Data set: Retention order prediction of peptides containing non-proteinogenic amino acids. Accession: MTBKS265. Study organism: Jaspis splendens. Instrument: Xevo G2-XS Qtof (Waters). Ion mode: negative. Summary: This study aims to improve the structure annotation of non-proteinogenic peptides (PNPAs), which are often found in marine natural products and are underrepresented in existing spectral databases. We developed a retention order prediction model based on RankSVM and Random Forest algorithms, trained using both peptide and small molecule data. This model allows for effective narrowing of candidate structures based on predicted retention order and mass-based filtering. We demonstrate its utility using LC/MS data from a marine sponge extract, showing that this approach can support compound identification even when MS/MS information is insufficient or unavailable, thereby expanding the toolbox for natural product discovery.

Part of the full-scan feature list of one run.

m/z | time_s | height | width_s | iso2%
302.042 | 336 | 6.4e2 | 4 | -
169.019 | 337 | 3.1e2 | 1 | -
187.132 | 337 | 3.0e2 | 1 | -
102.954 | 337 | 2.8e2 | 0 | -
116.925 | 337 | 4.3e2 | 1 | -
317.037 | 338 | 4.9e2 | 1 | -
302.036 | 338 | 4.7e2 | 1 | -
173.119 | 338 | 3.2e2 | 1 | -
145.930 | 338 | 2.8e2 | 2 | -
299.019 | 338 | 3.9e2 | 0 | -
302.035 | 339 | 3.7e2 | 1 | -
187.137 | 339 | 3.0e2 | 1 | -
116.929 | 340 | 6.0e2 | 2 | -
479.211 | 341 | 4.8e2 | 3 | -
173.118 | 341 | 4.8e2 | 2 | -
317.029 | 341 | 5.4e2 | 1 | -
861.483 | 341 | 2.8e2 | 1 | -
171.101 | 342 | 2.8e2 | 1 | -
195.816 | 342 | 6.2e2 | 1 | -
479.216 | 342 | 5.1e2 | 1 | -
199.803 | 342 | 4.6e2 | 1 | -
302.047 | 342 | 2.7e2 | 1 | -
116.931 | 342 | 4.9e2 | 1 | -
479.223 | 343 | 3.9e2 | 2 | -
299.050 | 345 | 3.2e2 | 1 | -
759.430 | 345 | 2.7e2 | 1 | -
173.117 | 345 | 4.4e2 | 2 | -
173.120 | 346 | 4.9e2 | 1 | -
649.082 | 347 | 4.1e2 | 1 | -
875.509 | 347 | 2.9e2 | 1 | -
843.477 | 347 | 5.6e2 | 1 | -
301.048 | 347 | 5.4e2 | 1 | -
337.902 | 347 | 3.5e2 | 1 | -
801.429 | 347 | 3.2e2 | 1 | -
187.135 | 347 | 2.9e2 | 2 | -
649.101 | 348 | 3.8e2 | 1 | -
339.899 | 348 | 3.6e2 | 0 | -
219.846 | 348 | 4.9e2 | 1 | -
299.025 | 348 | 5.9e2 | 1 | -
337.897 | 348 | 6.2e2 | 1 | -
339.893 | 348 | 4.2e2 | 1 | -
649.085 | 349 | 5.5e2 | 3 | -
162.839 | 349 | 3.0e2 | 2 | -
649.094 | 349 | 4.7e2 | 1 | -
341.897 | 349 | 4.0e2 | 1 | -
116.927 | 349 | 5.8e2 | 2 | -
299.031 | 349 | 4.7e2 | 1 | -
219.849 | 349 | 3.6e2 | 1 | -
302.041 | 349 | 2.7e2 | 1 | -
337.902 | 350 | 4.8e2 | 1 | -
173.123 | 350 | 3.5e2 | 1 | -
477.054 | 350 | 3.0e2 | 2 | -
116.930 | 350 | 5.0e2 | 1 | -
801.428 | 350 | 4.0e2 | 1 | -
173.118 | 350 | 4.1e2 | 1 | -
299.017 | 350 | 5.0e2 | 1 | -
219.845 | 350 | 2.8e2 | 1 | -
339.908 | 351 | 3.0e2 | 1 | -
649.106 | 351 | 2.6e2 | 1 | -
116.935 | 351 | 3.1e2 | 1 | -
299.012 | 352 | 3.5e2 | 1 | -
801.434 | 352 | 2.8e2 | 1 | -
773.448 | 352 | 4.0e2 | 1 | -
173.127 | 353 | 2.9e2 | 0 | -
199.809 | 353 | 6.2e2 | 1 | -
187.136 | 353 | 3.5e2 | 1 | -
301.045 | 354 | 4.3e2 | 1 | -
801.444 | 354 | 2.9e2 | 1 | -
199.804 | 354 | 5.1e2 | 2 | -
199.135 | 354 | 2.7e2 | 1 | -
195.825 | 355 | 2.9e2 | 1 | -
160.841 | 355 | 2.7e2 | 1 | -
301.046 | 356 | 4.5e2 | 1 | -
771.414 | 356 | 4.0e2 | 1 | -
301.034 | 357 | 5.6e2 | 3 | -
771.428 | 357 | 4.5e2 | 1 | -
772.431 | 358 | 5.2e2 | 3 | -
116.927 | 358 | 5.1e2 | 1 | -
116.929 | 358 | 5.2e2 | 6 | -
185.119 | 358 | 3.7e2 | 1 | -
187.134 | 359 | 3.4e2 | 2 | -
91.001 | 359 | 2.7e2 | 1 | -
301.032 | 359 | 5.4e2 | 1 | -
195.821 | 360 | 3.7e2 | 1 | -
301.037 | 360 | 5.6e2 | 1 | -
704.400 | 361 | 4.1e2 | 1 | -
301.034 | 361 | 4.3e2 | 2 | -
657.386 | 361 | 4.1e2 | 2 | -
658.398 | 362 | 3.5e2 | 2 | -
657.394 | 362 | 4.8e2 | 1 | -
116.934 | 362 | 2.8e2 | 1 | -
693.362 | 362 | 3.5e2 | 0 | -
757.408 | 363 | 5.5e2 | 0 | -
704.394 | 363 | 5.2e2 | 2 | -
255.065 | 364 | 6.2e2 | 3 | -
160.840 | 364 | 3.3e2 | 1 | -
657.383 | 364 | 4.2e2 | 1 | -
219.842 | 364 | 3.2e2 | 1 | -
301.040 | 364 | 5.4e2 | 3 | -
339.898 | 364 | 4.8e2 | 1 | -
